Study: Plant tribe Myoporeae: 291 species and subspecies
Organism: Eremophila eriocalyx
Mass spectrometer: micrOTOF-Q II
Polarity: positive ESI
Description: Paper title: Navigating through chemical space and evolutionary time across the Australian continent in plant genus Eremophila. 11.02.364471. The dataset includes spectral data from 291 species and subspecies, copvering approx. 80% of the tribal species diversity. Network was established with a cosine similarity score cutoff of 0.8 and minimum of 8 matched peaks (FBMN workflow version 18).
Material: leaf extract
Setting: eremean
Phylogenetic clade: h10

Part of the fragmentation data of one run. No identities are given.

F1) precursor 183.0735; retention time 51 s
69.033|100,83.049|24,85.031|21,87.042|16,99.044|16,70.036|9,119.055|8,81.035|7,61.029|7,65.044|6,123.044|6,111.041|5,71.050|5,98.979|4

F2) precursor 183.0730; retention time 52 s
69.033|100,85.029|34,83.049|32,111.044|12,119.051|11,61.028|10,70.035|10,87.044|9,81.035|9,123.040|7,91.053|7,71.047|6,107.055|6,73.027|5,99.042|5,84.045|5,95.052|5

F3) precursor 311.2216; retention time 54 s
194.152|100,196.168|73,110.097|23,72.083|15,100.075|14,176.143|14,197.168|10,84.046|8,97.064|8,85.028|7,121.100|7,195.161|7,124.117|6,70.067|6,102.053|6,76.075|6,79.053|6,81.068|5,111.098|5,192.142|5,137.097|4,86.094|4,123.078|4,130.056|4,91.055|4,165.089|4,176.177|4,74.024|4

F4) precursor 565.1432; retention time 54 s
427.098|100,409.089|95,529.131|88,511.129|72,547.145|54,499.121|54,445.116|50,469.111|47,379.077|37,457.108|34,481.113|29,397.086|27,530.144|23,439.108|23,512.135|19,325.063|19,380.084|19,421.093|19,451.113|19,428.098|18,493.115|18,548.148|18,410.093|15,500.115|15,415.141|14,391.089|14,415.105|14,458.101|14

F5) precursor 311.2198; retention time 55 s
196.169|100,194.154|95,110.096|40,72.082|25,176.146|21,70.065|20,100.075|16,124.115|15,195.157|11,97.064|10,121.099|10,76.075|8,192.140|8,184.150|7,74.027|7,119.085|7,81.071|6,84.041|6,193.141|6,120.082|6,136.067|6,172.098|6,102.056|5,155.138|5,98.058|5,177.161|5,165.080|5,197.173|5

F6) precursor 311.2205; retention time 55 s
194.155|100,196.169|75,110.096|31,176.144|20,72.082|17,195.158|14,184.131|10,79.053|9,70.065|9,192.138|9,98.094|8,124.110|8,100.075|7,166.119|7,84.044|7,97.062|6,76.074|6,120.084|5,142.124|5,197.200|4,121.098|4,197.171|4,99.045|4,105.076|4,95.083|4,119.086|4,86.096|4,224.195|4

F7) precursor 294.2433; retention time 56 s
178.158|100,180.175|60,70.064|18,179.161|12,72.080|11,100.076|10,258.138|8,230.135|7,206.153|7,110.094|6,84.092|6,67.054|6,86.098|5,178.120|5,145.051|5,120.078|5,127.043|5,79.046|5,134.098|4,276.199|4,132.112|4,276.139|4,69.068|3,207.159|3,88.120|3

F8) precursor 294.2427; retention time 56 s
178.161|100,180.174|62,70.065|38,179.164|13,85.028|12,110.096|10,230.143|10,81.068|8,86.098|8,69.066|7,97.025|7,206.150|7,161.071|7,276.138|7,210.118|6,208.165|6,72.080|6,95.084|5,81.035|5,109.112|5,218.137|4

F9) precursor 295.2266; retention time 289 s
178.159|100,70.065|17,179.162|14,109.096|8,67.051|8,110.099|8,81.069|7,72.079|7,121.080|4,150.121|4

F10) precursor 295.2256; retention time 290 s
178.160|100,70.064|29,179.159|16,109.099|14,67.054|7,79.055|6,110.097|6,76.077|5,72.080|5,81.070|4,93.067|4,111.106|3,120.080|3

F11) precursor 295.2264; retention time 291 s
178.158|100,70.065|22,179.162|19,109.099|8,110.096|6,67.053|5,72.083|4,81.068|3,120.084|3,121.098|3,102.055|3,180.165|2

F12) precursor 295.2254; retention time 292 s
178.160|100,70.065|24,179.160|12,72.080|7,81.069|6,109.102|6,67.054|4,110.099|3,107.085|2,93.070|2

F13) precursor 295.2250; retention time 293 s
178.159|100,70.065|26,179.162|10,110.097|10,67.053|7,109.102|5,76.075|5,72.081|4,81.074|3,71.067|2,105.068|2,107.068|2,79.055|2

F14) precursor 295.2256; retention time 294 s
178.159|100,70.065|20,179.163|11,67.054|6,110.097|6,109.102|5,72.080|3,76.076|3,107.084|2,79.050|2

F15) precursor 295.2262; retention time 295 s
178.159|100,70.064|24,179.163|16,110.098|7,72.080|6,109.103|5,67.053|3,79.056|3,81.066|3,71.067|2,206.157|2

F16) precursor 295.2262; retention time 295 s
178.160|100,70.065|20,179.163|17,109.100|8,72.081|6,110.095|5,67.057|4,84.080|3,74.026|3,121.099|2,107.085|2

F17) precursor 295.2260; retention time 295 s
178.159|100,70.065|28,179.165|10,109.101|7,110.096|5,72.080|4,76.075|3,123.115|3,81.072|3,67.053|2,93.069|2

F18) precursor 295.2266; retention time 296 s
178.160|100,70.065|34,179.163|18,110.098|8,72.080|7,109.103|5,93.072|5,67.054|4,76.076|4,81.065|3,121.098|3

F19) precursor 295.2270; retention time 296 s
178.159|100,70.065|21,179.161|16,72.080|6,76.074|6,110.096|5,81.068|4,109.102|4,67.055|4,121.101|2,71.066|2

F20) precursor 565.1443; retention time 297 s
427.103|100,511.121|79,529.135|67,409.089|66,547.148|39,499.122|34,445.105|33,481.108|32,397.081|29,379.074|26,457.117|26,428.104|25,451.100|23,469.111|23,530.143|23,548.143|22,493.108|22,410.105|21,325.064|20,446.112|19,433.087|17,512.128|17,415.110|15,361.070|15,548.213|15,475.126|14,500.126|13,439.103|13

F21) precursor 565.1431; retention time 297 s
427.102|100,409.088|91,511.127|70,529.133|61,547.145|54,469.113|48,481.107|47,499.130|42,445.112|41,379.079|38,530.155|37,457.103|35,397.089|24,391.079|21,548.141|21,512.127|21,415.101|20,500.123|19,493.105|19,410.089|19,439.108|18,398.099|17,421.090|17,428.105|16,446.124|16,470.100|16,475.118|15,451.099|14

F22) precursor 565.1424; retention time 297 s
409.092|100,529.135|83,427.102|80,511.125|76,445.115|55,547.142|54,379.081|38,397.097|38,469.113|37,457.116|33,481.111|32,493.117|32,499.130|30,530.132|29,428.101|28,325.066|27,451.116|27,512.130|26,548.145|25,410.097|24,415.112|21,421.087|21,439.101|20,391.084|20,463.099|20,446.105|18,475.125|17,481.172|17

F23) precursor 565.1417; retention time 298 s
409.093|100,427.102|99,511.119|83,529.131|73,547.143|65,499.122|60,445.110|55,469.105|47,457.111|45,481.112|39,379.081|36,493.112|32,410.090|32,391.078|31,428.103|27,530.139|27,548.149|26,397.089|26,475.105|24,512.132|23,470.120|17,337.073|17,325.066|16,458.111|16,451.102|16,494.118|14,415.101|13,295.062|13

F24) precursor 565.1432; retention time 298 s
427.105|100,529.130|79,409.090|73,511.118|68,547.140|64,499.116|46,445.113|45,379.083|37,469.109|37,481.115|36,397.099|33,493.111|30,325.067|30,457.115|30,530.133|27,428.105|26,391.084|25,410.092|24,415.101|20,512.131|19,439.108|18,403.079|16,355.083|16,565.148|16,451.101|16,349.072|15,446.107|15,500.122|14

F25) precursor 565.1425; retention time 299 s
427.102|100,511.122|96,409.091|94,529.135|79,481.112|54,547.148|50,499.126|45,457.108|43,397.086|39,445.109|35,379.081|35,469.116|33,493.112|29,391.081|28,530.135|28,512.124|28,451.099|26,428.102|21,325.066|21,415.104|20,470.116|19,439.117|18,410.095|17,433.099|17,421.082|16,446.121|16,337.073|15,500.131|15

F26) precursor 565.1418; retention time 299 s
409.091|100,427.101|97,511.120|70,547.144|69,529.136|68,379.079|53,457.111|53,481.109|48,499.120|47,469.113|45,445.112|40,397.090|40,493.111|35,410.091|28,428.104|27,512.124|21,391.082|20,475.116|19,439.108|19,530.134|18,325.067|17,548.144|17,451.102|17,415.095|17,337.075|17,446.115|16,458.110|16,482.119|15

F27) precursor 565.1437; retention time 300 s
427.100|100,409.089|70,529.133|62,511.127|52,499.122|50,547.145|48,379.080|47,457.112|44,469.114|39,445.109|38,481.114|36,397.093|27,428.104|24,530.130|20,493.112|19,512.130|19,548.146|17,337.067|16,391.078|16,410.099|16,439.095|16,475.109|16,500.125|15,451.103|15,355.079|13,421.096|13,415.107|13,325.076|13

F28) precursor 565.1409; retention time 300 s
427.102|100,409.091|80,529.132|62,547.144|61,511.123|56,445.112|41,469.113|40,481.110|37,379.084|36,499.123|33,457.109|31,428.100|28,397.090|22,493.114|21,530.137|20,512.126|19,475.110|18,325.069|18,391.083|18,548.142|18,415.096|17,355.080|17,439.097|17,410.091|14,421.092|13,500.129|13,337.070|13,451.100|13

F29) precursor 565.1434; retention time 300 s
427.103|100,409.091|82,529.132|74,511.121|63,547.140|57,379.077|47,499.120|39,445.107|38,457.112|37,397.091|35,481.112|33,469.108|33,530.135|23,512.127|22,410.098|22,428.108|21,325.073|18,439.098|17,391.082|17,548.146|17,493.107|17,337.071|14,421.093|14,470.119|14,451.099|13,475.117|12,482.113|12,355.088|11

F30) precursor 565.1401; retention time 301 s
427.100|100,409.093|88,529.134|85,511.120|77,547.141|60,499.119|51,445.113|43,379.081|39,481.111|33,469.111|30,457.112|30,397.090|28,530.141|28,512.126|26,493.111|25,325.071|24,428.108|24,391.078|23,410.094|21,548.145|19,475.116|18,415.098|15,433.089|15,439.101|14,451.100|14,355.076|14,337.070|12,458.118|12

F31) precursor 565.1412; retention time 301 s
427.100|100,409.089|90,511.123|64,529.133|58,547.140|46,499.125|40,445.113|40,481.111|33,493.110|31,391.078|27,457.113|25,530.136|24,397.091|22,428.106|22,379.076|22,410.096|21,512.132|18,469.117|18,565.149|18,548.149|17,475.118|16,325.064|16,451.100|13,500.126|13,380.087|12,355.078|12,446.115|11,439.102|11

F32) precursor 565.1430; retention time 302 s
427.101|100,409.090|75,511.121|62,529.132|60,547.145|36,379.081|35,499.124|32,481.114|30,445.112|30,457.110|29,428.103|25,397.086|21,469.113|20,475.115|19,493.106|17,530.134|17,512.131|17,410.096|16,325.071|15,391.080|13,355.080|13,548.146|13,451.103|13,337.070|12,439.103|11,500.130|11,433.091|10,307.056|10

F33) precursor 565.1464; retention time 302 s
427.103|100,409.092|84,511.125|67,529.134|51,547.141|35,481.109|34,379.079|34,499.123|31,445.106|26,428.107|25,493.107|24,457.109|21,410.092|19,397.095|18,355.077|18,530.133|18,475.112|17,512.130|16,325.073|16,391.079|16,469.121|16,548.152|14,500.122|12,482.115|10,439.097|10,337.071|9,415.100|9,451.095|8

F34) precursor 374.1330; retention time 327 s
219.064|100,237.072|74,111.007|66,191.068|41,173.060|37,201.055|33,175.076|29,131.085|24,145.068|20,147.082|19,123.043|18,279.086|18,238.079|15,220.064|15,163.075|15,177.055|14,121.028|14,107.049|13,91.053|12,157.063|12,117.067|11,129.068|11,125.031|11,149.058|10,297.081|10,139.039|10,167.063|10,97.027|10

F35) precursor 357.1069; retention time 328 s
219.066|100,173.059|75,111.008|75,237.077|56,191.071|43,145.065|37,201.060|35,97.028|31,175.078|26,163.078|22,147.082|19,157.064|19,95.048|19,129.069|18,177.054|17,123.044|16,117.068|16,125.024|15,131.082|14,119.086|14,238.078|12,220.068|12,174.065|11,91.052|10,202.054|9,209.089|9,79.055|9,67.054|9

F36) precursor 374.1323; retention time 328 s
219.065|100,237.076|80,111.007|76,173.058|50,201.056|44,191.071|41,175.073|32,97.031|27,145.067|21,131.085|20,147.079|18,129.072|13,119.085|12,220.066|12,209.084|11,279.085|11,123.047|11,95.051|10,177.057|10,238.075|10,157.069|10,163.075|10,107.050|9,141.051|9,67.056|9,255.082|8,161.054|8,112.013|8

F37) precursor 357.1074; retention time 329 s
111.008|100,219.065|97,173.062|93,145.066|80,237.075|75,191.071|63,147.080|60,201.057|50,97.027|42,123.044|34,163.073|32,157.065|26,177.053|25,129.069|25,131.088|22,95.051|19,117.069|19,238.081|19,125.026|18,220.068|18,165.045|17,175.078|17,139.038|14,174.061|13,131.057|12,146.066|12,67.059|12,107.048|12

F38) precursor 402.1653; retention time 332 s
165.055|100,247.097|12,183.066|11,225.079|11,266.088|6,203.110|6,137.057|5,140.040|5,227.047|5,185.101|5

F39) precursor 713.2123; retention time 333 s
279.086|100,219.064|87,297.097|62,339.106|35,237.071|29,280.085|22,357.120|22,220.069|19,111.007|10,201.061|10,340.112|9,261.069|9,238.082|9,175.076|8,298.092|8,104.045|8,323.159|7,341.187|7,173.058|6,339.192|6,321.087|6,299.094|6,131.095|6,165.071|6,193.077|5,280.198|5,323.203|5

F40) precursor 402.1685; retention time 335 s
165.054|100,125.022|16,166.055|10,247.093|10,105.035|10,183.070|8,99.044|8,137.060|8,183.127|8,95.049|7,121.026|6,153.103|5,169.079|5

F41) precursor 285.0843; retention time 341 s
165.055|100,123.045|43,137.057|43,105.034|35,125.024|35,95.049|35,109.064|29,91.054|21,99.043|15,119.050|11,166.058|11,183.068|10,93.071|7,77.036|6,97.027|6,81.067|6,138.059|4,147.040|4,103.062|4,110.068|4,67.053|4,124.047|4,167.083|4

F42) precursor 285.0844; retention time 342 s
165.055|100,95.049|38,137.061|37,105.035|37,123.044|34,125.025|27,109.064|24,183.066|14,99.044|13,166.055|13,119.049|12,147.046|8,91.055|8,106.033|7,83.013|7,77.040|6,97.028|6,110.068|5,93.070|5,109.023|4,81.068|4,138.058|4,96.053|4,124.045|3,98.071|3,126.032|3,135.083|3,97.088|3

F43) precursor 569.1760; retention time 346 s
165.055|100,183.063|16,166.056|12,225.076|11,105.032|9,285.100|8,137.060|5,167.055|3,123.046|2,286.098|2,77.035|2

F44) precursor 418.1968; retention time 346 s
165.055|100,203.109|26,183.066|16,245.117|16,263.123|15,217.121|14,166.057|11,167.030|9,125.022|9,159.080|7,157.102|6,137.096|6,131.086|5,187.077|5,204.117|5,243.093|5,185.096|5,105.034|5,225.076|5,113.091|4,173.128|4,167.058|4,175.078|4,246.114|4,93.071|4,109.102|4,119.081|4,199.110|4

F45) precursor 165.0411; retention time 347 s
91.053|100,77.039|54,109.028|49,119.049|48,95.050|46,97.027|32,109.067|30,81.068|27,89.038|23,65.038|21,79.056|18,123.044|14,90.041|13,107.049|13,105.038|13,118.035|13,117.031|12,137.059|10,67.055|10,93.065|9,94.043|9,92.057|9,78.041|9,68.998|8,120.060|8,103.059|8,111.040|6,69.031|6

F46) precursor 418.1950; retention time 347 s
165.055|100,203.110|41,217.122|22,183.064|20,245.118|14,263.128|12,125.022|12,166.059|10,175.076|9,175.108|9,205.091|8,204.114|8,167.033|6,199.113|6,187.079|6,225.075|6,139.035|5,157.100|5,173.133|5,227.107|5,105.033|5,123.046|5,97.067|5,131.085|5,223.097|5,221.112|4,69.069|4,95.087|4

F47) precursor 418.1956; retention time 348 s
165.054|100,203.108|77,217.121|30,263.131|24,245.115|23,131.085|21,167.033|19,183.065|19,175.073|15,159.117|15,173.130|13,205.090|12,137.095|11,175.111|11,125.024|11,204.114|10,157.103|9,133.097|9,159.084|9,221.116|8,177.094|8,105.037|8,199.111|7,171.115|7,265.111|7,166.063|6,201.124|6,97.064|6

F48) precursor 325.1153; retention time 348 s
163.039|100,180.173|28,131.085|25,159.082|12,164.044|10,165.057|10,181.178|8,205.088|7,105.070|7,97.068|7,132.084|7,145.030|6,117.067|5,177.093|5,69.035|5,123.041|5,137.092|5,93.069|4,81.031|4,91.055|4,119.050|4,72.080|4,127.043|4,135.048|4,81.071|4,125.022|4,133.065|4,161.095|4

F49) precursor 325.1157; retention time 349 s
163.039|100,131.085|39,180.173|27,159.082|25,164.042|13,91.053|12,97.032|11,117.069|10,135.042|9,127.038|9,93.072|8,147.077|8,205.083|8,105.069|8,95.084|7,97.065|7,187.074|7,107.085|7,181.177|7,119.083|7,137.094|6,132.088|6,181.060|6,85.027|5,133.066|5,145.031|5,161.061|5,165.052|5

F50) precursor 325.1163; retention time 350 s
163.040|100,131.086|46,180.176|20,159.080|16,105.069|15,97.065|12,91.055|12,145.028|10,177.097|10,164.042|9,137.095|9,135.046|9,125.024|7,129.067|7,187.078|7,97.029|6,117.068|6,205.085|6,149.097|6,121.064|6,127.038|6,133.101|6,133.064|6,95.084|6,93.070|6,165.054|6,119.049|5,107.051|5

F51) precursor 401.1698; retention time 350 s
203.106|100,165.055|84,175.073|28,204.110|27,159.121|27,167.035|23,131.085|21,157.101|21,217.118|18,175.106|14,205.092|14,159.077|13,123.077|13,263.130|13,185.092|11,221.112|11,105.068|10,183.074|10,173.136|10,245.113|10,189.128|9,125.022|9,245.157|9,199.109|8,133.101|8,227.116|8,137.063|8,161.126|8
